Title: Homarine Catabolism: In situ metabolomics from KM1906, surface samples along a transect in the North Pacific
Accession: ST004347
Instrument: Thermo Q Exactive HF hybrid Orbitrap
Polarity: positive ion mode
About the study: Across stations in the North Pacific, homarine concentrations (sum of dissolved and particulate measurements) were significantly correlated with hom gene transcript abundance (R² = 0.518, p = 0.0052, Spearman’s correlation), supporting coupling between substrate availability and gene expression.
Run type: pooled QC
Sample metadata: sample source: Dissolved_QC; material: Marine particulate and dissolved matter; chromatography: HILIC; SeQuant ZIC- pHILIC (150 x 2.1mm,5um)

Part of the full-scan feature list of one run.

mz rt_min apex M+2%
107.061 10.31 1.9e4 -
176.092 10.32 5.8e4 -
680.481 10.32 2.6e4 -
227.089 10.34 4.8e4 -
182.191 10.34 2.0e4 -
73.085 10.34 1.8e4 -
236.073 10.37 4.9e4 -
245.194 10.38 2.4e4 -
493.328 10.38 2.0e4 -
273.127 10.38 1.9e4 -
256.166 10.38 1.9e4 -
149.117 10.38 1.8e4 -
203.103 10.40 4.0e4 -
294.155 10.40 2.1e4 -
159.149 10.40 1.8e4 -
193.159 10.40 1.8e4 -
399.251 10.43 1.9e4 -
274.911 10.46 2.2e4 -
152.057 10.46 1.9e4 -
178.058 10.48 2.0e4 -
157.170 10.49 1.8e4 -
173.129 10.51 2.7e4 -
176.128 10.54 5.6e4 -
241.030 10.56 3.8e4 -
250.129 10.56 2.5e4 -
193.053 10.57 8.2e4 -
85.052 10.57 2.4e4 -
188.948 10.57 2.0e4 -
105.070 10.57 1.9e4 -
211.058 10.59 2.5e4 -
169.086 10.59 2.2e4 -
425.267 10.59 2.1e4 -
196.976 10.59 1.8e4 -
124.100 10.60 3.1e4 -
220.118 10.62 2.0e4 -
392.961 10.62 1.9e4 -
153.077 10.63 2.2e4 -
294.207 10.63 1.9e4 -
111.081 10.65 3.1e4 -
130.123 10.65 2.3e4 -
